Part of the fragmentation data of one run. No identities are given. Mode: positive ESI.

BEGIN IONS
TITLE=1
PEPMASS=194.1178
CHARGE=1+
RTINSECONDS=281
194.1209 999
135.0462 469
178.0528 350
150.0573 247
109.1029 87
166.0865 72
149.1349 65
136.0496 50
167.1432 47
113.9656 44
131.9764 39
95.0872 39
111.0824 37
107.0511 36
179.0943 33
109.9606 31
125.0980 31
139.0774 29
107.0873 29
89.0615 25
140.0727 24
93.0716 22
121.1029 21
135.1191 20
177.0579 20
145.0307 20
151.0647 19
122.0618 18
END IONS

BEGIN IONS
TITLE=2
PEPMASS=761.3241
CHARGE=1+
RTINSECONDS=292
321.0490 999
293.0545 548
184.0760 467
455.1089 429
573.4872 373
279.0385 355
261.0284 321
715.3195 307
437.2009 238
170.9990 221
311.0701 204
322.0583 191
716.3333 157
189.0094 154
219.0210 150
317.1844 144
437.1040 142
158.9979 87
177.0088 79
309.0525 74
98.9768 73
297.0530 72
339.0629 68
149.0134 63
275.0471 61
120.9679 60
574.4973 60
201.0094 59
END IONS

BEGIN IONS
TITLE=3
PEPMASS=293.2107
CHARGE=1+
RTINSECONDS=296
81.0705 999
275.2004 954
125.0962 658
97.1016 637
109.0651 619
189.1122 532
107.0859 434
83.0861 361
133.1011 351
95.0860 338
79.0548 333
93.0704 328
133.0650 318
147.1187 317
105.0703 305
119.0859 291
91.0547 267
121.1013 254
109.1015 250
276.2087 238
131.0857 233
145.1011 203
159.1168 187
135.1168 164
123.0804 161
95.0495 160
149.0981 160
257.1898 153
END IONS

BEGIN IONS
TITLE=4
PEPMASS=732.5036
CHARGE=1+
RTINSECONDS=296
318.3001 999
319.3034 217
300.2897 191
282.2791 160
437.1911 45
301.2926 43
283.2827 32
95.0869 22
264.2729 20
270.2831 19
81.0713 17
119.0870 15
252.2733 15
320.3120 14
END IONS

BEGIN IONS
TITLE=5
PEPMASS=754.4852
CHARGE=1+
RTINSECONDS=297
437.1934 999
184.0734 332
438.1967 270
437.1358 40
86.0970 37
439.2013 31
437.1111 30
125.0015 14
438.1413 14
END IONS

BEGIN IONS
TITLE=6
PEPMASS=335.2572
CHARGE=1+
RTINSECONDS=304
95.0860 999
81.0705 896
109.1015 585
121.1014 467
93.0704 416
135.1169 376
107.0859 329
261.2214 313
79.0549 267
123.1172 255
243.2104 245
149.1345 240
133.1014 212
119.0872 194
147.1171 182
91.0548 177
161.1325 170
105.0703 166
145.1013 146
173.1350 146
159.1169 142
163.1483 141
131.0858 138
83.0869 130
97.1027 88
82.0747 68
177.1667 67
187.1510 65
END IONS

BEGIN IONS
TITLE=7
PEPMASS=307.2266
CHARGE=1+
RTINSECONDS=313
111.0443 999
81.0705 686
275.2003 646
107.0859 471
119.0857 457
95.0860 449
93.0704 406
121.1014 385
133.1012 384
105.0703 357
98.9847 330
109.1015 305
91.0547 286
135.1169 263
145.1013 262
147.1167 256
79.0548 254
109.0650 239
131.0856 219
123.0805 199
137.0960 197
289.2205 194
97.0652 182
149.0963 176
276.2038 173
159.1187 166
95.0497 163
99.0808 160
END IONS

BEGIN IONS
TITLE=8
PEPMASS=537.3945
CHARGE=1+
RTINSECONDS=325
537.3943 999
339.2922 20
81.0710 14
95.0868 13
321.1356 13
121.1025 13
199.0236 13
247.2452 11
93.0709 11
265.2574 10
301.1457 8
368.1344 8
83.0865 8
304.9684 7
109.1021 7
319.3434 7
123.1181 7
86.0975 6
END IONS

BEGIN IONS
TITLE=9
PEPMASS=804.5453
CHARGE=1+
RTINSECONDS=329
184.0734 999
146.9818 316
86.0970 238
621.4845 125
804.5459 105
745.4764 73
622.4880 63
124.9999 58
185.0769 52
81.0705 42
746.4807 39
95.0860 33
599.5055 21
620.4728 19
104.1074 19
109.1016 16
93.0704 16
87.1002 15
121.1014 13
123.1171 12
107.0859 12
600.5084 11
623.4911 11
147.9852 10
744.4657 10
END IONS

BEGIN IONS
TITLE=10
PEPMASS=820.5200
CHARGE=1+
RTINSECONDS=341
184.0733 999
86.0970 329
162.9556 253
761.4553 184
762.4575 130
637.4771 116
820.5291 109
146.9836 81
639.4273 49
638.4795 40
95.0864 32
185.0791 29
125.0012 25
537.4044 23
158.1197 22
763.4655 20
109.1024 20
81.0709 19
93.0710 19
335.2623 19
107.0865 16
281.2293 15
464.1469 15
336.0825 14
524.9638 14
702.7272 14
422.1886 14
308.1704 13
END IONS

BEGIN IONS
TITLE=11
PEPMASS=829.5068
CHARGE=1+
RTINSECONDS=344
829.5060 999
184.0734 542
519.2942 249
551.2820 162
520.2956 100
333.2088 67
95.0869 66
81.0712 64
86.0979 55
85.0298 51
93.0712 41
262.2556 29
185.0791 29
552.2921 27
91.0403 25
97.0293 24
453.2208 23
119.0869 22
100.1134 20
109.1025 20
107.0870 19
127.0401 18
79.0551 17
669.2884 17
121.1017 16
731.4372 15
622.7175 15
131.0865 15
END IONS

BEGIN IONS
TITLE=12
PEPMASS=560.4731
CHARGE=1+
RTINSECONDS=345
177.0547 999
95.0866 261
143.0175 236
97.1023 210
109.1026 182
81.0709 182
83.0864 157
119.0870 155
135.1186 155
542.8740 143
259.0905 141
189.2123 140
396.1212 130
93.0712 121
END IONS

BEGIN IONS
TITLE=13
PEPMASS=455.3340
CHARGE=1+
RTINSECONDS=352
455.3339 999
401.2237 298
345.1611 132
289.1038 41
109.1027 40
123.1184 35
95.0870 33
81.0713 32
121.1025 24
135.1177 20
97.1022 15
83.0866 12
93.0711 12
421.3751 11
149.1335 11
437.3450 11
393.3773 11
85.0772 10
403.3609 9
159.1188 9
403.3123 8
447.3540 8
137.1339 7
85.0661 7
133.1023 6
85.1021 6
END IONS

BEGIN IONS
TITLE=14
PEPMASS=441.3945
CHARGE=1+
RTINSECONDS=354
95.0860 999
109.1014 931
81.0705 831
83.0861 819
97.1017 751
123.1171 606
379.3570 547
121.1013 477
135.1171 461
107.0871 434
85.1017 388
149.1343 344
111.1185 337
137.1341 279
423.3921 248
191.1821 231
93.0710 209
153.1283 179
349.3511 170
85.0659 131
163.1502 117
407.3592 116
125.1334 115
133.1023 113
161.1337 113
119.0869 109
97.0658 108
79.0556 107
END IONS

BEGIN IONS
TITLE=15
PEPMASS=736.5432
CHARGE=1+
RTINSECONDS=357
597.4888 999
75.1004 714
595.4680 483
81.0713 399
95.0870 321
495.2756 317
79.0556 307
93.0715 299
121.1028 284
164.0108 278
120.9671 243
109.1024 236
549.4971 203
520.4406 147
596.4821 136
304.2675 128
551.3293 123
133.1026 120
135.1182 119
306.2829 112
607.3966 110
663.4640 102
107.0865 97
119.0869 97
75.0946 94
147.1202 76
354.1188 73
383.1448 73
END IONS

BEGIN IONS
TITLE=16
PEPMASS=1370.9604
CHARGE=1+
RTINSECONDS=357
495.2658 999
663.4534 738
664.4568 560
551.3282 510
607.3909 510
439.2032 476
496.2690 473
608.3943 311
552.3320 273
440.2065 199
383.1404 198
665.4602 121
708.5100 73
497.2721 71
609.3977 66
384.1439 62
709.5151 61
327.0777 51
553.3353 49
441.2083 25
710.5165 12
328.0796 11
END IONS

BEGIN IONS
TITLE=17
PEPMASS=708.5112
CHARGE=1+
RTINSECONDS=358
495.2657 999
439.2031 534
551.3282 470
607.3909 445
496.2691 415
663.4531 334
383.1404 292
608.3942 249
552.3316 239
664.4565 220
440.2065 206
327.0775 108
384.1440 87
497.2722 68
609.3979 50
665.4596 46
553.3345 39
441.2089 28
328.0814 24
385.1468 11
END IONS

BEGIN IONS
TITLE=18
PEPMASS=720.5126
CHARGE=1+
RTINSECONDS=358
495.2666 999
439.2044 527
607.3896 410
663.4689 395
551.3416 347
505.4173 229
383.1447 203
504.4101 193
327.0830 98
440.2118 97
137.1152 74
375.1227 72
496.2760 71
81.0712 70
457.4304 66
585.6693 63
95.0867 61
80.9549 58
92.0249 55
92.0996 53
END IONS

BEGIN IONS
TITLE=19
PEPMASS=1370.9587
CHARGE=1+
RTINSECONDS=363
495.2659 999
663.4534 805
551.3285 515
439.2032 494
607.3912 484
664.4568 349
496.2690 294
383.1403 185
608.3941 182
552.3322 170
440.2063 117
708.5112 79
327.0782 41
384.1439 40
709.5129 36
665.4600 28
497.2734 22
609.3980 17
553.3315 13
END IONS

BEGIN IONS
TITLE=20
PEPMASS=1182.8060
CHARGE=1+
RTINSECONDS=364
495.2661 999
663.4545 825
551.3292 557
607.3908 493
439.2033 492
664.4579 419
496.2694 325
552.3324 232
383.1405 209
608.3936 201
597.4869 108
440.2084 104
708.5132 82
520.3682 66
327.0838 60
363.1788 51
709.5219 48
665.4674 45
307.1138 45
495.2007 42
475.3062 27
384.1485 27
251.0504 25
419.2410 22
497.2814 19
609.4049 19
81.0707 18
109.1028 17
END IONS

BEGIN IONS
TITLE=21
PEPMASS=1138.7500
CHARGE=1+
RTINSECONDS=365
495.2658 999
439.2033 565
551.3287 548
607.3908 499
663.4539 467
496.2691 439
664.4565 296
608.3938 268
383.1407 244
552.3323 239
440.2063 236
347.1775 79
327.0773 76
384.1451 70
665.4719 66
497.2814 54
291.1186 43
609.4044 43
495.1998 41
403.2441 36
553.3401 34
307.1135 21
441.2145 20
363.1785 18
328.0841 16
459.3083 16
251.0491 13
632.3495 12
END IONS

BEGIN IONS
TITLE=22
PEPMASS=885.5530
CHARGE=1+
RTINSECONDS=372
885.5516 999
825.5275 185
575.2693 136
826.5333 135
184.0740 104
473.2419 92
461.2411 91
547.2465 74
607.2662 72
459.2261 68
515.2565 61
460.2319 56
593.2862 31
447.2202 30
533.2628 26
827.5514 25
464.0794 22
608.2656 22
487.2593 22
418.1203 18
250.7731 17
670.5992 16
548.2383 16
184.0616 15
END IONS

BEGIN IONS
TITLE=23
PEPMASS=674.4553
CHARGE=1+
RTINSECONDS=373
156.1408 999
100.0775 673
200.1681 659
507.4040 623
142.1249 461
81.0715 325
170.1568 319
508.4079 311
95.0862 261
674.4521 259
229.1479 213
313.2799 197
109.1028 139
227.1317 127
83.0870 127
157.1442 123
138.1297 121
467.3811 107
184.0757 104
201.1701 67
85.1024 67
149.1343 65
351.2582 62
121.1026 57
133.1027 57
93.0712 57
107.0870 52
82.0664 43
END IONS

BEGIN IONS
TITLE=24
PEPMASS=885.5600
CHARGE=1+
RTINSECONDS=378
112.0872 999
885.5468 787
110.0717 339
547.2445 309
184.0753 104
548.2450 95
607.2623 89
826.5471 79
825.5386 72
608.2715 71
720.6011 59
477.8256 59
482.3255 57
714.4200 56
421.0891 54
316.7058 51
309.0843 51
129.8341 49
198.1602 48
END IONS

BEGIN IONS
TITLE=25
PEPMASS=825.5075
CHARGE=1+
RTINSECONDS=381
262.2530 999
825.5093 636
547.2896 237
184.0761 160
112.0882 112
93.0712 86
95.0866 58
172.0990 58
263.2580 56
548.2974 46
628.6097 45
135.1181 45
81.0710 42
119.0874 39
250.2561 39
245.2289 36
107.0865 36
109.1027 35
91.0555 34
121.1022 31
101.0247 30
85.0298 30
111.1180 27
123.1186 27
81.0354 25
147.1174 25
86.0977 25
133.1024 24
END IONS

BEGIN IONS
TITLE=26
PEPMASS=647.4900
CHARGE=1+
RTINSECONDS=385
647.4874 999
335.2200 300
391.2456 191
95.0862 91
81.0713 77
613.4976 70
336.2283 66
313.2800 64
177.0572 60
337.2792 59
93.0710 51
277.2181 38
79.0555 27
535.3068 26
536.3115 25
109.1025 25
423.1797 24
392.2511 22
133.1028 21
178.0602 19
447.3559 17
135.1181 17
313.2450 17
479.2398 16
145.0294 16
121.1023 15
518.3949 14
384.1414 13
END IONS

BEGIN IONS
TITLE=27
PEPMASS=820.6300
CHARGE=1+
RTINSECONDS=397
820.6265 999
112.0887 44
753.4535 32
482.3160 17
158.1193 16
184.0753 15
95.0865 13
404.3551 13
262.0277 12
253.1375 12
346.6655 12
370.8767 12
109.8701 11
530.9078 11
END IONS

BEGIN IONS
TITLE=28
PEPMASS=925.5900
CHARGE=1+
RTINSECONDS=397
925.5875 999
405.1429 118
683.3712 115
645.3496 57
85.0297 51
684.3678 49
521.3154 44
347.0993 42
818.3939 38
95.0868 35
475.0357 34
96.8907 32
97.0298 29
307.1953 28
END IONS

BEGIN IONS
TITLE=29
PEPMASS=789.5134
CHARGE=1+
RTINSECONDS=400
789.5115 999
533.2722 182
184.0735 140
511.2878 126
534.2758 67
198.9747 50
613.4944 47
95.0869 36
512.2996 36
81.0713 28
489.2924 24
86.0975 21
614.4927 15
199.0241 13
335.2635 12
93.0712 11
483.3015 10
655.5037 9
698.7774 9
109.1022 9
121.1022 8
505.2806 8
111.0929 8
401.4226 8
85.0294 8
339.2953 8
725.9755 7
150.0005 7
END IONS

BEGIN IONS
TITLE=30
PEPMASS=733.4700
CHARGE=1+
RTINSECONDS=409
134.9818 999
621.4843 899
622.4871 421
81.0704 195
620.4707 151
184.0756 145
599.5145 143
95.0870 132
623.5067 91
600.5207 88
109.1026 44
119.0868 42
93.0713 38
133.1023 31
453.2432 30
603.5414 28
123.1180 28
487.4229 27
83.0869 26
105.0709 25
91.0559 25
642.1322 25
79.0553 24
121.1022 23
250.7877 23
522.5715 22
353.8081 20
END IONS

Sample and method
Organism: Zea mays
MS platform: Q-Exactive
Method: Q-Exactive LC-MS/MS
Health: healthy
Study: 3D-Maize I
